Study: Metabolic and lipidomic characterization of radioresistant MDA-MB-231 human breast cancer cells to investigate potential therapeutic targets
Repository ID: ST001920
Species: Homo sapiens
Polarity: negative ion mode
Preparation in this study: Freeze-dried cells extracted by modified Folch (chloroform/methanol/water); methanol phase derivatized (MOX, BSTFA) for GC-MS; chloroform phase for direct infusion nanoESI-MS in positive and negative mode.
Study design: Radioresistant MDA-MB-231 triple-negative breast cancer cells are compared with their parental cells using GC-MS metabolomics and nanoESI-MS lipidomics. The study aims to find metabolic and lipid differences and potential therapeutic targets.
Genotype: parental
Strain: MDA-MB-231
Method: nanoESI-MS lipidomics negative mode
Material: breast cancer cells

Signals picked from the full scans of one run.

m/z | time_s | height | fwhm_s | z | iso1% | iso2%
577.6 | 8 | 3.7e3 | 4 | - | - | -
507.8 | 8 | 2.3e3 | 4 | - | - | -
873.5 | 8 | 1.8e3 | 2 | 1 | 66 | -
1089.8 | 8 | 1.8e3 | 6 | 1 | 78 | -
652.3 | 8 | 1.6e3 | 2 | - | - | -
603.1 | 8 | 1.1e3 | 2 | - | - | -
626.3 | 8 | 3.4e3 | 7 | - | - | -
507.1 | 8 | 2.8e3 | 7 | - | - | -
591.6 | 8 | 2.7e3 | 3 | - | - | -
570.0 | 8 | 1.7e3 | 1 | - | - | -
1010.9 | 8 | 1.5e3 | 1 | - | - | -
912.5 | 8 | 1.5e3 | 1 | - | - | -
656.5 | 8 | 1.5e3 | 1 | - | - | -
481.1 | 8 | 1.5e3 | 3 | - | - | -
604.4 | 8 | 1.3e3 | 1 | - | - | -
816.5 | 8 | 2.5e3 | 4 | - | - | -
836.8 | 8 | 2.4e3 | 1 | - | - | -
721.5 | 8 | 1.9e3 | 4 | - | - | -
1025.5 | 8 | 1.6e3 | 1 | - | - | -
842.3 | 8 | 1.6e3 | 2 | - | - | -
1036.3 | 8 | 1.5e3 | 2 | - | - | -
843.2 | 8 | 1.5e3 | 2 | - | - | -
762.3 | 8 | 3.3e3 | 10 | - | - | -
1063.6 | 8 | 2.8e3 | 8 | 1 | 87 | -
831.7 | 8 | 2.6e3 | 3 | - | - | -
1064.9 | 8 | 2.6e3 | 2 | - | - | -
1034.2 | 8 | 1.7e3 | 1 | - | - | -
573.2 | 8 | 1.6e3 | 1 | - | - | -
987.4 | 8 | 1.6e3 | 2 | - | - | -
850.5 | 8 | 1.6e3 | 1 | - | - | -
906.6 | 8 | 1.6e3 | 2 | - | - | -
815.4 | 8 | 1.5e3 | 1 | - | - | -
508.5 | 8 | 4.2e3 | 3 | - | - | -
590.8 | 8 | 3.6e3 | 3 | - | - | -
615.2 | 8 | 3.3e3 | 6 | - | - | -
889.6 | 8 | 3.0e3 | 7 | 1 | 74 | -
833.5 | 8 | 2.9e3 | 10 | - | - | -
773.5 | 8 | 2.5e3 | 9 | - | - | -
598.8 | 8 | 2.2e3 | 2 | - | - | -
601.9 | 8 | 2.1e3 | 3 | - | - | -
627.4 | 8 | 2.0e3 | 1 | - | - | -
1034.9 | 8 | 1.9e3 | 2 | - | - | -
658.2 | 8 | 1.8e3 | 3 | - | - | -
1058.4 | 8 | 1.6e3 | 3 | - | - | -
1028.9 | 8 | 1.5e3 | 1 | - | - | -
795.6 | 8 | 1.5e3 | 1 | - | - | -
530.9 | 8 | 1.4e3 | 2 | - | - | -
551.1 | 8 | 4.1e3 | 8 | - | - | -
718.8 | 8 | 3.2e3 | 1 | - | - | -
792.6 | 8 | 2.0e3 | 1 | - | - | -
1012.8 | 8 | 1.9e3 | 1 | - | - | -
651.3 | 8 | 1.8e3 | 3 | - | - | -
1053.5 | 8 | 1.8e3 | 2 | - | - | -
570.7 | 8 | 1.7e3 | 1 | - | - | -
733.4 | 8 | 1.7e3 | 3 | - | - | -
817.7 | 8 | 1.4e3 | 1 | - | - | -
1080.5 | 8 | 1.4e3 | 1 | - | - | -
1113.6 | 8 | 1.2e3 | 2 | - | - | -
512.2 | 8 | 3.3e3 | 4 | - | - | -
620.9 | 8 | 2.2e3 | 3 | - | - | -
1094.7 | 8 | 2.1e3 | 2 | - | - | -
1072.6 | 8 | 1.9e3 | 1 | - | - | -
675.1 | 8 | 1.9e3 | 4 | - | - | -
804.4 | 8 | 2.1e3 | 1 | - | - | -
913.5 | 8 | 2.0e3 | 1 | - | - | -
911.6 | 8 | 1.9e3 | 4 | - | - | -
657.2 | 8 | 1.7e3 | 5 | - | - | -
838.5 | 9 | 3.0e3 | 9 | - | - | -
834.8 | 9 | 2.8e3 | 3 | - | - | -
862.6 | 9 | 2.5e3 | 4 | - | - | -
649.9 | 9 | 2.0e3 | 2 | - | - | -
1070.9 | 9 | 1.7e3 | 1 | - | - | -
1091.1 | 9 | 1.7e3 | 1 | - | - | -
843.5 | 9 | 1.5e3 | 2 | - | - | -
1114.5 | 9 | 1.2e3 | 1 | - | - | -
774.5 | 9 | 3.3e3 | 1 | - | - | -
599.9 | 9 | 3.1e3 | 3 | - | - | -
642.1 | 9 | 3.1e3 | 4 | - | - | -
859.5 | 9 | 2.6e3 | 9 | - | - | -
835.1 | 9 | 2.3e3 | 1 | - | - | -
622.7 | 9 | 2.0e3 | 1 | - | - | -
646.9 | 9 | 1.9e3 | 2 | - | - | -
1046.1 | 9 | 1.9e3 | 1 | - | - | -
829.3 | 9 | 1.6e3 | 2 | - | - | -
849.3 | 9 | 1.5e3 | 1 | - | - | -
624.8 | 9 | 1.5e3 | 2 | - | - | -
482.3 | 9 | 1.4e3 | 2 | - | - | -
789.7 | 9 | 4.0e3 | 3 | - | - | -
837.7 | 9 | 2.4e3 | 4 | - | - | -
648.3 | 9 | 2.3e3 | 5 | - | - | -
1061.2 | 9 | 2.3e3 | 6 | - | - | -
636.3 | 9 | 2.2e3 | 6 | - | - | -
745.5 | 9 | 2.2e3 | 9 | - | - | -
532.6 | 9 | 2.0e3 | 4 | - | - | -
1015.5 | 9 | 2.0e3 | 2 | - | - | -
524.3 | 9 | 1.9e3 | 3 | - | - | -
1010.7 | 9 | 1.9e3 | 3 | - | - | -
646.2 | 9 | 1.9e3 | 2 | - | - | -
602.2 | 9 | 1.8e3 | 3 | - | - | -
791.7 | 9 | 1.8e3 | 2 | - | - | -
